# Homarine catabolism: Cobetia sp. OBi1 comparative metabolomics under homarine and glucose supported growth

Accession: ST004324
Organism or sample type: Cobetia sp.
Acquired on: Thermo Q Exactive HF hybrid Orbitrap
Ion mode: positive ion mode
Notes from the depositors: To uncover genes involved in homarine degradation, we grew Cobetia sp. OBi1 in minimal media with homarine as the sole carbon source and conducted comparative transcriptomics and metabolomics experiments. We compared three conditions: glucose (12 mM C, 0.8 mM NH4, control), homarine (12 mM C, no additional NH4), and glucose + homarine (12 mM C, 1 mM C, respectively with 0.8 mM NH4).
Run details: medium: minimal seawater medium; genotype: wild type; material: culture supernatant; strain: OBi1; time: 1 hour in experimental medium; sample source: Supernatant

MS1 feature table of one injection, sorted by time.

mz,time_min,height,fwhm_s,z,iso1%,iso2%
151.012,2.50,7.9e4,28,-,-,-
538.120,2.50,6.0e4,19,-,-,-
214.155,2.50,6.0e4,46,-,-,-
312.910,2.50,2.5e4,34,-,-,-
162.009,2.51,1.3e5,24,-,-,-
147.056,2.51,1.2e5,51,-,-,-
324.846,2.51,6.4e4,10,-,-,-
444.868,2.51,4.9e4,13,-,-,-
237.947,2.51,2.7e4,6,-,-,-
84.045,2.51,2.7e4,30,-,-,-
398.995,2.53,1.5e5,54,-,-,-
442.870,2.53,5.2e4,14,-,-,-
234.919,2.53,4.7e4,15,-,-,-
359.966,2.53,4.1e4,27,-,-,-
105.954,2.53,3.5e4,22,-,-,-
500.923,2.53,3.3e4,8,-,-,-
183.102,2.53,3.0e4,8,-,-,-
279.160,2.53,2.7e4,18,-,-,-
207.124,2.53,2.2e4,8,-,-,-
136.062,2.53,2.0e4,9,-,-,-
365.317,2.53,1.9e4,10,-,-,-
343.174,2.54,4.5e4,25,-,-,-
339.921,2.54,4.4e4,20,-,-,-
329.150,2.56,3.5e4,50,-,-,-
141.103,2.56,2.9e4,24,-,-,-
340.349,2.56,2.4e4,10,-,-,-
341.919,2.56,2.3e4,11,-,-,-
149.060,2.56,2.0e4,14,-,-,-
156.991,2.57,3.4e4,48,-,-,-
95.019,2.57,3.1e4,121,-,-,-
135.077,2.59,2.6e4,48,-,-,-
62.983,2.59,2.0e4,11,-,-,-
227.890,2.60,2.5e4,30,-,-,-
406.057,2.60,2.1e4,4,-,-,-
194.154,2.62,2.3e4,21,-,-,-
279.020,2.62,2.2e4,12,-,-,-
177.114,2.63,2.3e4,5,-,-,-
111.081,2.65,2.3e4,32,-,-,-
133.076,2.65,1.9e4,9,-,-,-
114.111,2.67,6.0e4,157,-,-,-
153.066,2.67,2.6e4,6,-,-,-
167.082,2.67,2.3e4,22,-,-,-
461.273,2.67,1.7e4,6,-,-,-
226.054,2.68,2.0e4,21,-,-,-
123.085,2.70,2.3e4,31,-,-,-
100.088,2.70,1.9e4,8,-,-,-
71.050,2.70,1.9e4,18,-,-,-
147.081,2.71,2.6e4,15,-,-,-
79.042,2.71,1.9e4,12,-,-,-
153.103,2.73,2.3e4,8,-,-,-
202.108,2.73,1.7e4,11,-,-,-
721.508,2.74,2.3e4,11,-,-,-
187.087,2.74,1.9e4,11,-,-,-
144.081,2.74,1.8e4,8,-,-,-
128.954,2.76,3.1e4,6,-,-,-
186.197,2.76,2.3e4,9,-,-,-
536.166,2.76,2.3e4,13,-,-,-
164.067,2.76,1.9e4,6,-,-,-
184.134,2.76,1.6e4,11,-,-,-
330.264,2.77,1.8e4,8,-,-,-
119.061,2.79,6.4e4,26,-,-,-
140.035,2.79,2.6e4,19,-,-,-
193.134,2.79,2.5e4,7,-,-,-
391.961,2.79,2.5e4,20,-,-,-
352.260,2.79,2.1e4,4,-,-,-
115.051,2.79,1.9e4,9,-,-,-
73.066,2.79,1.9e4,27,-,-,-
122.061,2.79,1.7e4,6,-,-,-
171.092,2.80,2.6e4,17,-,-,-
228.124,2.80,1.9e4,5,-,-,-
165.066,2.82,3.1e4,52,-,-,-
214.984,2.82,2.7e4,34,-,-,-
464.374,2.82,2.3e4,10,-,-,-
227.887,2.82,2.2e4,6,-,-,-
252.940,2.82,2.1e4,8,-,-,-
272.259,2.82,2.1e4,20,-,-,-
183.102,2.82,1.9e4,6,-,-,-
197.173,2.82,1.8e4,4,-,-,-
105.045,2.83,8.1e4,13,-,-,-
117.103,2.83,2.5e4,54,-,-,-
203.101,2.83,2.2e4,12,-,-,-
233.112,2.83,2.2e4,15,-,-,-
377.144,2.83,1.9e4,6,-,-,-
182.082,2.83,1.8e4,15,-,-,-
165.991,2.83,1.7e4,6,-,-,-
184.097,2.85,2.5e4,7,-,-,-
361.184,2.85,2.2e4,12,-,-,-
236.074,2.85,2.1e4,7,-,-,-
213.094,2.85,1.9e4,8,-,-,-
169.097,2.85,1.9e4,13,-,-,-
133.076,2.85,1.8e4,6,-,-,-
181.015,2.88,3.8e4,74,-,-,-
214.144,2.88,2.4e4,6,-,-,-
131.090,2.90,3.0e4,23,-,-,-
204.124,2.90,2.3e4,10,-,-,-
403.026,2.90,2.2e4,27,-,-,-
127.123,2.91,2.6e4,25,-,-,-
152.107,2.91,2.4e4,26,-,-,-
169.134,2.91,1.9e4,9,-,-,-
313.997,2.93,4.7e4,54,-,-,-
436.343,2.93,4.5e4,122,-,-,-
101.060,2.93,3.0e4,48,-,-,-
159.113,2.93,2.3e4,28,-,-,-
216.124,2.93,2.2e4,15,-,-,-
215.089,2.93,1.9e4,17,-,-,-
97.992,2.93,1.7e4,13,-,-,-
89.035,2.93,1.7e4,18,-,-,-
386.977,2.94,2.9e4,14,-,-,-
261.121,2.94,2.9e4,83,-,-,-
227.886,2.94,2.6e4,14,-,-,-
198.149,2.94,2.5e4,53,-,-,-
134.097,2.94,2.2e4,17,-,-,-
145.080,2.94,2.2e4,6,-,-,-
365.317,2.94,2.2e4,14,-,-,-
131.076,2.96,7.7e4,20,-,-,-
175.040,2.96,3.5e4,15,-,-,-
282.031,2.96,2.8e4,26,-,-,-
210.197,2.96,2.5e4,90,-,-,-
68.050,2.96,2.2e4,13,-,-,-
294.207,2.97,2.8e4,38,-,-,-
133.076,2.97,2.2e4,5,-,-,-
340.349,2.97,2.2e4,20,-,-,-
306.182,2.97,1.9e4,11,-,-,-
202.108,2.97,1.7e4,9,-,-,-
126.078,2.99,5.4e4,16,-,-,-
493.328,2.99,3.6e4,27,-,-,-
107.086,2.99,2.5e4,35,-,-,-
286.213,2.99,2.3e4,28,-,-,-
153.103,3.00,2.5e4,80,-,-,-
428.276,3.00,2.3e4,17,-,-,-
186.222,3.00,1.9e4,7,-,-,-
212.212,3.02,3.0e4,170,-,-,-
148.097,3.04,1.1e5,23,-,-,-
122.060,3.04,2.0e4,5,-,-,-
156.066,3.05,3.4e4,30,-,-,-
288.944,3.05,2.4e4,28,-,-,-
431.015,3.05,2.3e4,8,-,-,-
294.952,3.05,2.2e4,14,-,-,-
169.002,3.05,1.7e4,13,-,-,-
184.134,3.05,1.7e4,6,-,-,-
141.139,3.07,5.0e4,126,-,-,-
168.066,3.07,2.6e4,18,-,-,-
314.148,3.07,2.3e4,29,-,-,-
449.338,3.08,3.0e4,89,-,-,-
184.097,3.08,2.4e4,8,-,-,-
365.317,3.08,2.2e4,32,-,-,-
213.065,3.08,2.1e4,26,-,-,-
140.011,3.08,2.0e4,31,-,-,-
521.359,3.08,1.9e4,14,-,-,-
167.082,3.10,2.3e4,36,-,-,-
721.508,3.10,2.3e4,24,-,-,-
164.067,3.10,2.0e4,10,-,-,-
358.234,3.10,1.7e4,4,-,-,-
169.098,3.11,3.0e4,13,-,-,-
75.094,3.11,1.9e4,18,-,-,-
162.055,3.13,3.3e4,24,-,-,-
139.076,3.13,2.4e4,23,-,-,-
489.087,3.13,1.9e4,30,-,-,-
126.078,3.14,5.5e4,11,-,-,-
134.097,3.14,2.4e4,7,-,-,-
113.071,3.16,1.1e5,40,-,-,-
96.056,3.16,8.1e4,18,-,-,-
511.069,3.16,3.7e4,39,-,-,-
97.051,3.16,2.8e4,6,-,-,-
84.082,3.16,2.7e4,77,-,-,-
113.046,3.16,2.5e4,15,-,-,-
219.171,3.16,2.4e4,39,-,-,-
136.062,3.16,2.4e4,7,-,-,-
179.118,3.16,2.0e4,6,-,-,-
164.107,3.16,1.9e4,4,-,-,-
216.095,3.17,2.7e4,9,-,-,-
156.139,3.17,2.6e4,30,-,-,-
186.186,3.17,2.5e4,60,-,-,-
536.166,3.17,2.3e4,13,-,-,-
167.155,3.19,4.4e4,140,-,-,-
282.031,3.19,2.6e4,31,-,-,-
106.066,3.19,2.3e4,11,-,-,-
132.056,3.19,2.2e4,7,-,-,-
198.113,3.19,1.9e4,18,-,-,-
500.191,3.20,3.2e4,46,-,-,-
100.040,3.20,2.6e4,43,-,-,-
464.374,3.20,2.3e4,43,-,-,-
108.045,3.20,2.1e4,18,-,-,-
256.166,3.20,2.1e4,8,-,-,-
214.984,3.20,2.1e4,13,-,-,-
354.940,3.20,1.9e4,18,-,-,-
150.092,3.20,1.7e4,11,-,-,-
91.042,3.24,2.6e4,53,-,-,-
114.055,3.25,2.8e4,30,-,-,-
133.076,3.25,2.7e4,26,-,-,-
273.127,3.25,2.6e4,14,-,-,-
663.455,3.25,2.4e4,27,-,-,-
120.081,3.25,2.2e4,14,-,-,-
167.107,3.25,1.9e4,4,-,-,-
127.123,3.25,1.7e4,12,-,-,-
202.108,3.25,1.6e4,5,-,-,-
120.056,3.27,8.0e4,27,-,-,-
150.103,3.27,3.7e4,70,-,-,-
175.098,3.27,2.6e4,16,-,-,-
122.060,3.27,2.1e4,22,-,-,-
